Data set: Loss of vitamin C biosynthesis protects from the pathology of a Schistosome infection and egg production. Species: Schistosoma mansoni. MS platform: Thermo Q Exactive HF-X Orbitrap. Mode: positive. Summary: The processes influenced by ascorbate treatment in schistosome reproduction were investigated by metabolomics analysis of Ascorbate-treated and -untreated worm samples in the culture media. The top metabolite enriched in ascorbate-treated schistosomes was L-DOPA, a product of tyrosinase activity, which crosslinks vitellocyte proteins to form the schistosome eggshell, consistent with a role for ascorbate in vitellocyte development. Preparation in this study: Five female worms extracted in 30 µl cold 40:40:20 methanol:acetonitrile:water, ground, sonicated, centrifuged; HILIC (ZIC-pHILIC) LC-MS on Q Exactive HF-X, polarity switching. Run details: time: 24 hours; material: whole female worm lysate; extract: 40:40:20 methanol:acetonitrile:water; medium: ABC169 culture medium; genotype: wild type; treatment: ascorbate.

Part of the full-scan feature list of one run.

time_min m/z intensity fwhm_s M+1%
1.19 115.039 1.6e6 9 -
1.19 168.138 1.6e6 14 -
1.19 224.185 1.5e6 7 -
1.19 824.613 1.3e6 12 -
1.19 541.449 1.3e6 8 -
1.19 855.571 1.2e6 9 -
1.19 90.065 1.2e6 9 -
1.19 106.065 1.2e6 17 -
1.19 103.054 7.7e5 9 -
1.21 388.232 2.2e6 7 -
1.21 198.148 2.1e6 10 -
1.21 486.361 2.1e6 9 -
1.21 169.085 2.1e6 15 -
1.21 198.185 2.0e6 14 -
1.21 314.216 2.0e6 6 -
1.21 720.551 1.9e6 11 66
1.21 499.373 1.7e6 10 -
1.21 125.059 1.6e6 16 -
1.21 258.206 1.6e6 11 -
1.21 168.092 1.5e6 7 -
1.21 742.572 1.3e6 6 -
1.21 216.159 1.3e6 10 -
1.21 87.062 1.3e6 9 -
1.21 244.117 1.1e6 5 -
1.21 265.106 9.8e5 11 -
1.23 230.174 2.4e6 14 -
1.23 272.185 2.2e6 9 -
1.23 183.101 2.1e6 15 -
1.23 774.599 2.1e6 12 48
1.23 202.107 1.9e6 11 -
1.23 602.373 1.9e6 5 -
1.23 304.284 1.7e6 5 -
1.23 270.190 1.7e6 5 -
1.23 368.168 1.5e6 9 -
1.23 93.057 1.3e6 11 -
1.23 419.170 1.0e6 8 -
1.25 244.190 2.5e6 10 -
1.25 822.599 2.1e6 16 -
1.25 139.075 1.7e6 15 -
1.25 180.101 1.5e6 10 -
1.25 138.091 1.2e6 9 -
1.25 214.143 1.0e6 5 -
1.25 166.072 8.9e5 8 -
1.27 144.101 2.4e6 6 -
1.27 727.574 2.1e6 7 -
1.27 165.078 1.9e6 8 -
1.27 217.133 1.8e6 7 -
1.27 608.382 1.4e6 5 -
1.27 652.411 1.3e6 7 -
1.27 753.590 1.3e6 8 -
1.27 103.075 1.3e6 9 -
1.27 82.065 1.1e6 15 -
1.27 274.083 1.1e6 7 -
1.27 212.127 1.0e6 6 -
1.29 428.372 2.5e6 5 -
1.29 120.081 2.3e6 9 -
1.29 606.448 2.3e6 6 -
1.29 763.593 2.2e6 14 -
1.29 237.123 2.1e6 6 -
1.29 757.620 2.0e6 8 -
1.29 296.294 2.0e6 15 -
1.29 116.107 1.9e6 10 -
1.29 84.044 1.8e6 9 -
1.29 120.044 1.3e6 16 -
1.29 184.133 1.2e6 10 -
1.29 215.127 1.2e6 10 -
1.29 628.536 9.8e5 6 -
1.31 233.149 2.5e6 3 -
1.31 434.338 2.5e6 5 -
1.31 179.081 2.3e6 8 -
1.31 326.206 2.2e6 5 -
1.31 343.295 1.9e6 5 -
1.31 256.175 1.9e6 5 -
1.31 840.572 1.6e6 10 -
1.31 204.123 1.6e6 9 -
1.31 494.359 1.4e6 5 -
1.31 104.107 1.1e6 6 -
1.31 188.128 1.1e6 10 -
1.31 357.087 7.2e5 8 -
1.32 206.138 2.5e6 6 -
1.32 247.166 1.8e6 5 -
1.32 555.291 1.6e6 3 -
1.32 587.354 1.6e6 3 -
1.32 189.123 1.3e6 3 -
1.32 112.075 9.3e5 7 -
1.32 166.079 6.7e5 6 -
1.34 243.206 1.4e6 10 -
1.34 135.080 8.0e5 10 -
1.34 215.138 7.4e5 7 -
1.34 703.574 6.3e5 10 -
1.34 534.294 6.0e5 10 -
1.34 111.044 5.2e5 7 -
1.36 241.154 1.5e6 6 -
1.36 228.195 5.1e5 8 -
1.40 171.112 2.2e6 17 -
1.40 118.122 1.8e6 18 -
1.40 462.145 5.0e5 25 -
1.40 180.065 4.6e5 11 -
1.40 159.080 4.6e5 7 -
1.40 166.103 3.9e5 8 -
